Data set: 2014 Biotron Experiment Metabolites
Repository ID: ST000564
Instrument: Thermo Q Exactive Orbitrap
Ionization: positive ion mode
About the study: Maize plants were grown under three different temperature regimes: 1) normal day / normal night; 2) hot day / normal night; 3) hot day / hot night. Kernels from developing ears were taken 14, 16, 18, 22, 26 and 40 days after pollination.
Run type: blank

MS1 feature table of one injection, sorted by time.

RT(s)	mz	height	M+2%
136	118.9569	4.2e4	-
136	140.0820	3.8e4	-
136	116.9724	3.4e4	-
136	160.0245	9.1e4	-
136	168.0249	4.2e4	-
136	190.9934	4.0e4	-
136	131.9301	3.5e4	-
137	118.9291	4.7e4	-
137	139.0507	4.4e4	-
137	152.0711	3.9e4	-
137	158.1182	3.0e4	-
138	179.0642	4.4e4	-
138	116.1076	4.0e4	-
138	186.9929	3.7e4	-
138	183.1021	3.5e4	-
138	256.9085	3.3e4	-
138	147.9574	3.2e4	-
138	194.9492	4.0e4	-
138	232.9287	3.3e4	-
138	171.0655	4.8e4	-
139	98.0608	4.0e4	-
139	108.0563	3.8e4	-
139	160.0224	1.0e5	-
140	131.0456	4.6e4	-
140	202.9357	4.0e4	-
140	215.9228	3.4e4	-
140	246.9529	3.8e4	-
140	173.0816	3.5e4	-
140	143.1012	3.4e4	-
140	119.0344	3.1e4	-
141	140.0708	5.1e4	-
141	173.1174	4.6e4	-
141	153.0549	4.4e4	-
141	183.0124	6.6e4	-
141	124.0510	4.1e4	-
141	196.9747	5.0e4	-
142	121.0377	3.4e4	-
142	159.9166	1.0e5	-
142	136.9113	5.7e4	-
142	160.0607	3.0e4	-
142	128.0346	3.7e4	-
142	152.0921	3.3e4	-
143	102.0214	2.0e5	-
143	70.0133	1.6e5	-
143	81.5213	1.6e5	-
143	76.5159	6.6e4	-
143	98.5128	4.7e4	-
143	151.9378	3.8e4	-
143	140.9666	3.5e4	-
143	119.0343	3.4e4	-
143	85.0655	4.8e4	-
143	157.4560	4.7e4	-
143	100.0763	4.1e4	-
143	182.9367	4.0e4	-
143	95.0611	3.7e4	-
143	176.1034	3.4e4	-
143	114.0304	3.2e4	-
143	246.8817	3.1e4	-
143	94.0407	3.0e4	-
143	121.0652	2.8e4	-
143	236.8786	3.9e4	-
144	190.0292	4.0e4	-
144	145.9899	3.0e4	-
144	240.9392	5.3e4	-
144	75.0561	3.9e4	-
144	100.0513	3.6e4	-
144	141.0662	3.3e4	-
144	159.9161	9.6e4	-
144	136.9358	5.6e4	-
144	131.9300	3.4e4	-
145	166.6186	4.4e4	-
145	117.0664	3.8e4	-
145	132.0659	3.4e4	-
145	232.9281	3.3e4	-
145	203.9811	3.2e4	-
145	202.9354	4.5e4	-
145	174.1126	4.4e4	-
145	177.9690	6.1e4	-
145	128.1074	4.5e4	-
146	108.5713	4.2e4	-
146	179.4935	3.7e4	-
146	191.9348	3.1e4	-
146	144.9826	5.9e4	-
146	303.9042	4.9e4	-
146	182.0451	4.3e4	-
146	142.0864	4.1e4	-
146	168.0248	4.0e4	-
146	135.9695	3.5e4	-
146	220.9349	3.4e4	-
146	160.0969	3.2e4	-
146	185.1174	3.1e4	-
146	159.9171	9.5e4	-
146	136.9112	5.6e4	-
146	146.9443	4.8e4	-
146	246.8810	4.1e4	-
146	188.0918	3.8e4	-
146	173.1174	3.7e4	-
146	154.9669	3.6e4	-
147	136.9711	5.5e4	-
147	142.9781	3.7e4	-
147	142.9663	3.3e4	-
147	151.9832	4.8e4	-
147	193.1314	4.8e4	-
147	236.8785	4.5e4	-
147	144.1024	3.7e4	-
147	159.9639	1.4e5	-
147	118.9292	5.0e4	-
147	140.0709	4.8e4	-
147	166.0502	3.8e4	-
147	304.8929	3.4e4	-
148	302.9795	7.7e4	-
148	198.9779	3.6e4	-
149	179.0640	3.7e4	-
149	236.9570	4.5e4	-
149	246.8817	4.0e4	-
149	100.0511	2.8e4	-
149	118.9571	5.5e4	-
149	128.1073	4.0e4	-
149	172.0971	3.8e4	-
149	214.0896	2.8e4	-
150	144.9810	6.3e4	-
150	101.0352	5.1e4	-
150	167.9444	4.0e4	-
150	140.0819	4.0e4	-
150	256.9084	3.3e4	-
150	135.9695	3.3e4	-
150	124.0509	3.2e4	-
150	114.9478	4.0e4	-
150	163.0182	3.9e4	-
150	142.9782	3.8e4	-
150	116.9722	3.5e4	-
150	142.9560	3.4e4	-
150	123.0037	5.5e4	-
150	232.9284	3.5e4	-
150	167.1069	3.2e4	-
151	93.0160	3.9e4	-
151	134.9968	5.2e4	-
151	116.9865	5.1e4	-
151	100.0335	4.9e4	-
151	108.0563	3.8e4	-
151	185.0809	3.5e4	-
151	160.0121	3.4e4	-
151	192.0250	3.8e4	-
151	152.0710	3.6e4	-
151	132.0658	3.6e4	-
151	139.1119	3.0e4	-
152	186.0074	1.1e5	-
152	85.0655	3.8e4	-
152	144.0238	3.6e4	-
152	174.9887	6.0e4	-
152	301.9036	5.7e4	-
152	114.0299	3.6e4	-
152	108.9144	3.5e4	-
152	186.0345	2.9e4	-
152	158.0128	9.4e4	-
152	196.9745	5.8e4	-
152	190.0291	5.6e4	-
152	172.0606	5.0e4	-
152	177.9688	4.9e4	-
152	206.9589	4.7e4	-
152	204.0183	4.1e4	-
152	158.0450	3.5e4	-
152	202.9804	3.5e4	-
152	167.9986	3.4e4	-
152	148.9436	3.0e4	-
153	160.9533	1.9e5	-
153	230.9352	9.8e4	-
153	153.9790	8.4e4	-
153	137.0598	3.3e4	-
153	185.1174	3.2e4	-
153	181.0021	1.4e5	-
153	191.9720	8.7e4	-
153	156.9781	5.9e4	-
153	202.9356	4.3e4	-
153	173.0812	4.2e4	-
153	163.1328	4.2e4	-
153	186.9931	4.2e4	-
153	140.9666	3.4e4	-
154	100.0512	3.9e4	-
154	128.0346	3.2e4	-
154	159.9638	1.6e5	-
154	72.9380	4.3e4	-
154	142.9561	3.4e4	-
154	185.9836	3.3e4	-
155	224.9883	4.1e4	-
155	160.0968	4.0e4	-
155	176.9687	4.2e4	-
155	149.1176	3.8e4	-
155	172.0971	3.1e4	-
155	192.9799	8.1e4	-
155	136.9715	5.3e4	-
155	183.1022	2.9e4	-
156	187.0967	3.9e4	-
156	232.9282	3.5e4	-
156	111.0397	1.6e5	-
156	81.5212	5.9e4	-
156	149.9797	5.4e4	-
156	323.8879	3.2e4	-
156	198.0047	4.5e4	-
156	149.9530	4.3e4	-
